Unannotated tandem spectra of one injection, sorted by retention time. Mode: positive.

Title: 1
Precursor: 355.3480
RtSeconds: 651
mass_to_charge: [353.261, 351.177, 286.292, 284.289, 272.878, 256.086, 216.924, 187.059, 174.084, 120.909]
I: [78, 84, 67, 80, 67, 73, 95, 93, 100, 89]

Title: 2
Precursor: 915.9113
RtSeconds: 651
mass_to_charge: [782.824, 498.893, 495.570, 494.572, 471.372, 470.371, 469.365, 441.298, 265.961, 226.950]
I: [11, 15, 12, 47, 26, 37, 100, 12, 14, 15]

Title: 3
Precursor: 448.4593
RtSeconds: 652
mass_to_charge: [446.790, 429.372, 411.365, 394.356, 393.350, 383.384, 245.118, 189.125, 157.107, 145.106]
I: [45, 34, 100, 43, 30, 35, 26, 35, 28, 37]

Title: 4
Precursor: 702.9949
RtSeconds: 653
mass_to_charge: [701.400, 700.682, 699.129, 566.890, 552.318, 498.901, 430.913, 362.924, 226.950, 158.964]
I: [24, 11, 12, 27, 12, 19, 100, 30, 90, 30]

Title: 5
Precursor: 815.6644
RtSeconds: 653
mass_to_charge: [811.543, 745.792, 577.075, 515.763, 399.216, 392.937, 357.277, 265.960, 226.951, 219.209]
I: [90, 76, 63, 64, 63, 66, 64, 89, 100, 60]

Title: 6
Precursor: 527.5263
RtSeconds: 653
mass_to_charge: [525.405, 525.287, 524.576, 336.248, 256.974, 226.127, 196.146, 184.885, 158.965, 108.084]
I: [51, 100, 20, 15, 14, 20, 16, 22, 16, 17]

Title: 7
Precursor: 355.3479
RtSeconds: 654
mass_to_charge: [353.359, 353.262, 352.367, 338.364, 315.154, 277.220, 272.973, 235.244, 158.963, 150.092]
I: [70, 80, 72, 76, 83, 96, 87, 78, 100, 67]

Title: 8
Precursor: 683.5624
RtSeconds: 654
mass_to_charge: [681.322, 680.437, 663.473, 635.869, 476.177, 414.788, 291.197, 282.292, 262.119, 226.949]
I: [37, 31, 33, 35, 36, 31, 36, 35, 36, 100]

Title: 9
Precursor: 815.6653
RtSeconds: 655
mass_to_charge: [813.428, 608.879, 510.880, 501.382, 493.255, 296.991, 227.957, 226.952, 216.929, 148.008]
I: [78, 91, 78, 83, 100, 85, 74, 100, 75, 77]

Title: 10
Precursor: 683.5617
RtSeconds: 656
mass_to_charge: [681.400, 613.332, 419.234, 381.241, 355.283, 287.141, 283.947, 226.953, 216.136, 183.117]
I: [94, 96, 83, 98, 89, 96, 83, 83, 83, 100]

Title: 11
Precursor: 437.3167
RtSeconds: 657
mass_to_charge: [435.211, 434.276, 370.129, 321.873, 320.862, 298.984, 184.885, 168.896, 163.001, 133.824]
I: [100, 64, 61, 56, 87, 68, 93, 56, 61, 64]

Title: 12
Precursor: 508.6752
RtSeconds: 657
mass_to_charge: [443.289, 442.298, 441.297, 373.171, 353.257, 282.322, 254.284, 226.949, 184.200, 133.093]
I: [24, 43, 100, 25, 28, 35, 33, 29, 25, 24]

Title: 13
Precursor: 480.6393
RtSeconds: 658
mass_to_charge: [477.234, 475.326, 459.308, 444.303, 442.298, 441.298, 439.348, 437.260, 415.279, 293.109]
I: [12, 9, 8, 9, 18, 100, 14, 9, 8, 8]

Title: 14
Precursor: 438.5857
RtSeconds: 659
mass_to_charge: [412.724, 402.345, 322.851, 315.160, 314.345, 301.020, 283.176, 242.285, 149.024]
I: [67, 81, 87, 94, 78, 72, 72, 100, 67]

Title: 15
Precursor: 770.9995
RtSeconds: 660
mass_to_charge: [769.436, 634.875, 566.884, 498.901, 430.912, 362.928, 347.175, 226.951, 174.954, 158.962]
I: [20, 21, 53, 82, 73, 56, 19, 100, 18, 39]

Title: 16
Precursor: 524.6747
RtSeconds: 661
mass_to_charge: [522.593, 522.559, 521.594, 456.834, 456.323, 455.318, 421.759, 388.841, 369.406, 184.887]
I: [100, 83, 45, 90, 42, 77, 34, 41, 33, 61]

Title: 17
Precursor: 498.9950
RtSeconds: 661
mass_to_charge: [496.823, 495.570, 456.316, 455.310, 430.914, 362.931, 320.862, 227.957, 226.951, 158.962]
I: [11, 9, 31, 56, 9, 19, 11, 20, 100, 11]

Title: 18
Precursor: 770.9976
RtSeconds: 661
mass_to_charge: [702.872, 635.865, 634.881, 566.887, 512.864, 498.901, 430.913, 362.924, 337.269, 226.951]
I: [12, 12, 37, 33, 12, 33, 24, 34, 13, 100]

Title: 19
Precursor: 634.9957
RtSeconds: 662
mass_to_charge: [633.466, 569.312, 566.889, 498.901, 430.910, 362.923, 283.251, 265.959, 226.949, 158.963]
I: [22, 23, 19, 33, 29, 50, 19, 14, 100, 57]

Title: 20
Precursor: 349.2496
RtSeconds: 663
mass_to_charge: [347.225, 347.157, 151.098]
I: [62, 100, 62]

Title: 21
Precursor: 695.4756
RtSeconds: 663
mass_to_charge: [693.480, 649.300, 594.279, 593.274, 576.261, 550.294, 549.285, 504.246, 503.242, 226.953]
I: [35, 20, 61, 100, 15, 21, 51, 22, 42, 20]

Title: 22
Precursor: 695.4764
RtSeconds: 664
mass_to_charge: [649.294, 594.281, 593.275, 576.273, 551.294, 550.294, 549.285, 504.244, 503.246, 479.242]
I: [11, 32, 100, 17, 10, 16, 17, 20, 45, 11]

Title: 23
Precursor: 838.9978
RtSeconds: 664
mass_to_charge: [772.484, 702.863, 634.874, 566.889, 441.300, 430.917, 362.924, 294.940, 226.951, 158.964]
I: [11, 26, 19, 19, 13, 19, 12, 13, 100, 22]

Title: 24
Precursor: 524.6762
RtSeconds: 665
mass_to_charge: [522.596, 522.560, 522.517, 522.369, 456.313, 455.310, 320.861, 282.313, 271.331, 184.891]
I: [100, 46, 32, 79, 30, 84, 27, 34, 27, 41]

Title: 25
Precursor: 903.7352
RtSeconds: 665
mass_to_charge: [702.856, 634.875, 498.895, 471.282, 455.318, 362.929, 294.939, 265.959, 226.950, 158.964]
I: [13, 35, 22, 14, 28, 24, 17, 15, 100, 17]

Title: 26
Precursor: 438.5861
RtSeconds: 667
mass_to_charge: [410.325, 373.174, 371.185, 355.101, 304.968, 271.157, 244.289, 242.281, 217.098, 129.987]
I: [60, 62, 54, 61, 48, 85, 71, 100, 71, 57]

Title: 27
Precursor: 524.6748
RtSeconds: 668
mass_to_charge: [522.782, 522.597, 522.556, 506.565, 456.314, 455.317, 452.759, 315.160, 282.317, 184.891]
I: [24, 53, 100, 19, 31, 72, 19, 19, 27, 18]

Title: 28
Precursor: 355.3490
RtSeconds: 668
mass_to_charge: [353.265, 339.135, 329.162, 299.144, 285.136, 251.169, 226.955, 171.027, 158.971, 157.005]
I: [100, 77, 72, 65, 70, 62, 71, 86, 64, 61]

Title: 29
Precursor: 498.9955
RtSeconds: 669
mass_to_charge: [497.381, 497.315, 457.300, 456.314, 455.313, 430.918, 362.923, 226.952, 184.887, 158.965]
I: [17, 10, 11, 28, 37, 10, 13, 100, 9, 10]

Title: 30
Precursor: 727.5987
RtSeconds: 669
mass_to_charge: [685.432, 616.473, 349.186, 337.196, 320.858, 293.247, 272.196, 243.943, 226.951, 219.181]
I: [65, 42, 38, 37, 38, 40, 38, 37, 100, 40]

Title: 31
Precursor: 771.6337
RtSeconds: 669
mass_to_charge: [634.878, 566.891, 498.896, 430.918, 362.924, 340.415, 294.940, 265.960, 226.949, 158.963]
I: [21, 34, 80, 53, 23, 17, 17, 25, 100, 42]

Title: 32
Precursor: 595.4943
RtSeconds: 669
mass_to_charge: [593.510, 593.325, 430.909, 414.778, 380.780, 362.922, 346.797, 293.209, 171.059, 101.040]
I: [86, 84, 86, 100, 72, 74, 81, 72, 72, 75]

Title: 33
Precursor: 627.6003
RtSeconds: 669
mass_to_charge: [625.633, 625.492, 625.386, 624.370, 543.271, 526.338, 481.285, 464.510, 420.877, 226.950]
I: [87, 87, 100, 80, 87, 81, 87, 93, 97, 80]

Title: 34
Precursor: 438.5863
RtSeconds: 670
mass_to_charge: [406.733, 381.367, 370.181, 301.099, 288.165, 285.264, 279.078, 256.173, 242.284, 183.005]
I: [59, 60, 65, 58, 82, 73, 60, 65, 100, 62]

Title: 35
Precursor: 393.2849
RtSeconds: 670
mass_to_charge: [391.281, 391.201, 379.314, 362.684, 337.141, 244.949, 230.999, 226.957, 184.892, 158.962]
I: [47, 43, 41, 46, 35, 39, 37, 100, 37, 70]

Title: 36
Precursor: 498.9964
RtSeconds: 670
mass_to_charge: [497.294, 497.251, 495.571, 457.322, 456.318, 455.313, 430.914, 362.928, 226.950, 158.963]
I: [16, 13, 30, 13, 20, 67, 16, 16, 100, 42]

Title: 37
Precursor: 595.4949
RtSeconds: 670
mass_to_charge: [593.642, 593.498, 593.367, 554.914, 539.430, 525.283, 362.930, 226.953, 178.171, 158.968]
I: [41, 51, 56, 41, 42, 100, 41, 73, 53, 51]

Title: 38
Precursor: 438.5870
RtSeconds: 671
mass_to_charge: [436.283, 401.004, 395.065, 370.243, 367.191, 322.869, 315.153, 302.980, 300.978, 243.289]
I: [63, 62, 66, 68, 76, 62, 100, 79, 78, 63]

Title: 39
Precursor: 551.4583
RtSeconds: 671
mass_to_charge: [548.315, 529.998, 481.255, 365.169, 361.138, 296.689, 266.990, 210.033, 189.172, 178.817]
I: [66, 79, 87, 66, 65, 81, 60, 71, 76, 100]

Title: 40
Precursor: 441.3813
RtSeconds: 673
mass_to_charge: [439.506, 439.236, 438.502, 438.233, 375.989, 331.202, 242.284, 177.932, 164.140, 158.966]
I: [77, 13, 100, 5, 4, 4, 4, 3, 3, 3]

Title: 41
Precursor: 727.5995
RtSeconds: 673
mass_to_charge: [685.429, 607.540, 592.803, 524.813, 360.234, 320.862, 311.251, 226.952, 218.134, 214.153]
I: [51, 46, 61, 47, 47, 70, 100, 78, 55, 54]

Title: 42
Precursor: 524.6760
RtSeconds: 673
mass_to_charge: [522.559, 521.585, 521.298, 456.839, 456.325, 455.313, 320.865, 291.197, 252.873, 139.118]
I: [100, 43, 43, 75, 75, 90, 76, 37, 41, 37]

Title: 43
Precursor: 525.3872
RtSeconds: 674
mass_to_charge: [523.604, 523.559, 523.286, 522.561, 472.893, 456.313, 455.308, 388.851, 320.871, 226.949]
I: [89, 45, 36, 74, 25, 45, 100, 31, 51, 47]

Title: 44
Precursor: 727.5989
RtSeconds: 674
mass_to_charge: [686.442, 685.432, 651.840, 421.226, 395.297, 320.862, 311.255, 252.872, 226.953, 158.963]
I: [54, 100, 34, 32, 34, 61, 36, 46, 74, 31]

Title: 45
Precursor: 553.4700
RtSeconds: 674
mass_to_charge: [551.863, 551.649, 551.642, 551.427, 551.355, 550.623, 483.256, 455.306, 282.281, 189.098]
I: [9, 15, 10, 13, 100, 12, 13, 10, 9, 10]

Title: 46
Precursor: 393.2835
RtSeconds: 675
mass_to_charge: [393.280, 391.326, 263.047, 261.243, 226.952, 196.101, 172.117, 158.966, 111.877, 68.037]
I: [57, 56, 50, 52, 100, 64, 54, 84, 70, 68]

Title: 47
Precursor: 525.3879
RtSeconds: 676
mass_to_charge: [523.556, 523.368, 522.576, 457.820, 455.310, 388.852, 320.857, 252.873, 185.070, 165.016]
I: [100, 31, 50, 54, 85, 37, 34, 53, 34, 37]

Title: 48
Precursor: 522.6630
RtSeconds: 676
mass_to_charge: [520.543, 520.387, 506.526, 503.306, 456.316, 455.321, 388.849, 184.989, 184.889, 162.937]
I: [64, 41, 42, 41, 42, 100, 41, 42, 65, 40]

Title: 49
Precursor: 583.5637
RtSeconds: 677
mass_to_charge: [581.639, 581.513, 581.472, 580.633, 580.356, 521.580, 447.915, 425.314, 378.919, 226.950]
I: [72, 48, 62, 53, 49, 57, 38, 43, 43, 100]

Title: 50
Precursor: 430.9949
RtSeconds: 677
mass_to_charge: [429.311, 429.252, 429.162, 362.921, 311.290, 228.958, 227.947, 226.951, 158.963, 78.023]
I: [18, 14, 12, 11, 12, 15, 13, 100, 36, 11]

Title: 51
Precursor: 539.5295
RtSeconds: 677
mass_to_charge: [520.593, 506.584, 458.938, 405.846, 336.806, 286.311, 282.319, 265.959, 184.894, 108.080]
I: [42, 63, 36, 36, 34, 53, 51, 100, 35, 38]

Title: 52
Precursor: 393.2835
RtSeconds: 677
mass_to_charge: [391.257, 391.179, 391.146, 390.192, 332.043, 315.174, 226.945, 163.145, 159.966, 158.960]
I: [43, 53, 38, 43, 43, 42, 71, 38, 36, 100]

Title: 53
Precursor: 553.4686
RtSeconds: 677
mass_to_charge: [551.612, 551.421, 551.355, 550.617, 550.448, 497.274, 455.486, 425.214, 371.258, 226.952]
I: [16, 18, 100, 21, 15, 33, 16, 18, 15, 16]

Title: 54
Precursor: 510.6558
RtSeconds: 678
mass_to_charge: [508.581, 508.333, 507.805, 507.323, 492.539, 469.324, 447.314, 442.302, 441.294, 122.100]
I: [100, 32, 17, 20, 12, 16, 20, 25, 35, 13]

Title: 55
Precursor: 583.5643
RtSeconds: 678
mass_to_charge: [581.631, 581.451, 581.360, 580.634, 425.317, 375.940, 311.924, 186.163, 135.012, 114.079]
I: [44, 44, 100, 57, 46, 44, 54, 42, 60, 42]

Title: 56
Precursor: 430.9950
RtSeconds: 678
mass_to_charge: [429.311, 415.255, 351.691, 294.928, 265.967, 226.951, 158.963, 133.091, 127.149, 97.866]
I: [22, 11, 9, 13, 7, 100, 30, 8, 10, 7]

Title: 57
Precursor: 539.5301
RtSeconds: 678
mass_to_charge: [537.325, 536.568, 536.336, 401.936, 282.312, 267.266, 265.964, 228.963, 226.958, 158.965]
I: [38, 86, 38, 60, 34, 32, 100, 34, 68, 29]

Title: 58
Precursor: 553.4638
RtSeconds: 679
mass_to_charge: [551.826, 551.356, 550.629, 550.589, 498.283, 497.280, 442.216, 441.221, 226.947, 158.959]
I: [8, 47, 15, 7, 24, 100, 9, 7, 7, 10]

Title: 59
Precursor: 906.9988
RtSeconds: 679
mass_to_charge: [904.572, 903.564, 770.853, 702.863, 634.867, 567.900, 455.308, 362.923, 226.949, 158.961]
I: [17, 17, 12, 14, 20, 11, 13, 18, 100, 15]

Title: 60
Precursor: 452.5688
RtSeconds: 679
mass_to_charge: [449.291, 330.139, 318.884, 301.172, 269.960, 228.237, 200.207, 184.887, 178.897, 130.121]
I: [40, 39, 51, 38, 43, 100, 46, 50, 38, 45]

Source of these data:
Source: Cyanobacteria
Acquired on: maXis
Preparation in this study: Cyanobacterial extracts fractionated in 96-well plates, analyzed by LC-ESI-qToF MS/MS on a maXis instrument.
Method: LC-ESI-qToF MS/MS, maXis
Dataset: Cyanobacteria
